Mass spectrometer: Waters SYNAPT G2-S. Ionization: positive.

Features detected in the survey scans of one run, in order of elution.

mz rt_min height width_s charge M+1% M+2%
142.0656 2.13 5.3e3 25 - - -
130.0657 2.13 3.5e3 17 - - -
157.0841 2.13 3.2e3 20 - - -
303.1419 2.13 3.2e3 17 - - -
305.1573 2.19 2.5e5 17 - - -
291.1629 2.19 9.6e3 17 - - -
283.1753 2.19 6.3e3 25 - - -
193.1388 2.19 4.5e3 17 - - -
359.1319 2.19 2.7e3 20 - - -
349.1832 2.27 3.2e5 12 - - -
393.2092 2.27 3.0e5 13 - - -
301.1192 2.27 3.3e4 12 - - -
371.2268 2.27 2.2e4 13 - - -
327.2010 2.27 1.8e4 12 - - -
133.0860 2.27 5.7e3 17 - - -
275.1463 2.27 4.0e3 17 - - -
177.1123 2.27 3.8e3 22 - - -
187.0963 2.27 2.6e3 22 - - -
437.2352 2.47 2.1e5 12 1 18 -
179.0641 2.47 4.2e4 12 - - -
415.2534 2.47 1.8e4 17 - - -
215.1255 2.47 6.5e3 17 - - -
481.2611 2.61 3.8e5 12 1 19 -
459.2790 2.61 3.2e4 12 - - -
497.2343 2.61 1.4e4 12 - - -
249.1158 2.61 4.4e3 20 - - -
170.0971 2.61 3.9e3 17 - - -
495.2387 2.66 4.2e3 17 1 10 -
525.2869 2.74 1.9e5 17 1 21 -
541.2604 2.74 6.7e3 17 - - -
407.2247 2.88 1.1e4 17 - - -
569.3129 2.94 2.3e5 17 1 23 -
296.1515 2.94 3.2e4 17 - - -
547.3306 2.94 2.4e4 17 - - -
196.0947 2.94 3.9e3 28 - - -
250.1543 3.08 1.2e4 17 - - -
225.1102 3.08 3.3e3 45 - - -
583.2905 3.08 2.8e3 20 - - -
613.3388 3.22 2.7e5 12 1 26 5
318.1648 3.22 1.9e5 12 2 25 -
591.3568 3.22 3.2e4 20 - - -
608.3827 3.22 2.4e4 17 - - -
437.2345 3.22 3.1e3 17 - - -
363.2166 3.41 5.1e3 25 - - -
340.1777 3.47 1.9e5 12 2 30 -
657.3653 3.47 1.2e5 12 1 28 -
149.0713 3.47 2.7e4 15 - - -
348.1610 3.47 6.9e3 12 - - -
525.2862 3.47 5.3e3 12 - - -
239.0892 3.47 4.3e3 20 - - -
636.3859 3.47 4.2e3 12 - - -
273.1671 3.55 3.8e3 20 1 15 -
229.1412 3.61 2.4e3 28 - - -
165.0484 3.69 2.1e4 13 - - -
362.1909 3.82 2.7e5 12 2 32 -
701.3914 3.82 1.0e5 12 1 31 7
351.1998 3.82 1.3e4 12 2 33 -
696.4362 3.82 1.1e4 12 - - -
525.2870 3.82 7.7e3 12 - - -
569.3121 3.82 6.7e3 12 - - -
133.0866 3.82 4.6e3 12 - - -
188.1036 3.82 4.4e3 12 - - -
166.0906 3.82 3.5e3 12 - - -
177.1125 3.82 3.3e3 23 - - -
210.1164 3.82 3.0e3 12 - - -
144.0771 3.82 2.6e3 12 - - -
567.2969 3.82 2.5e3 23 - - -
113.9640 4.02 8.7e3 338 - - -
384.2039 4.21 1.6e5 13 2 33 -
745.4173 4.21 3.3e4 13 1 34 -
373.2122 4.21 1.3e4 13 - - -
392.1881 4.21 9.9e3 13 - - -
185.1149 4.21 5.2e3 25 - - -
569.3129 4.21 3.6e3 13 - - -
525.2872 4.21 3.5e3 13 - - -
133.0863 4.21 3.5e3 13 - - -
210.1162 4.21 2.7e3 21 - - -
245.8944 4.35 3.4e3 210 - - -
179.0637 4.35 2.9e3 16 - - -
193.1201 4.55 3.6e3 13 - - -
406.2164 4.68 1.2e5 16 2 37 -
789.4430 4.68 1.5e4 16 1 33 -
395.2256 4.68 1.4e4 16 - - -
403.2080 4.68 3.1e3 12 - - -
613.3387 4.68 2.6e3 16 - - -
268.9105 4.76 7.3e3 234 - - -
167.9176 4.76 3.1e3 299 - - -
236.9388 4.82 2.5e3 222 - - -
190.9335 4.88 8.1e3 288 - - -
208.9438 4.88 3.3e3 246 - - -
218.9283 4.96 2.7e3 246 - - -
137.9879 5.01 8.3e3 297 - - -
130.9667 5.09 2.6e3 250 - - -
229.1415 5.15 7.0e3 16 1 10 -
250.9002 5.15 2.6e3 239 - - -
428.2295 5.29 1.5e5 16 2 39 -
417.2385 5.29 2.1e4 16 2 38 -
833.4693 5.29 1.3e4 16 - - -
425.7519 5.29 4.5e3 16 - - -
425.2214 5.29 4.3e3 16 - - -
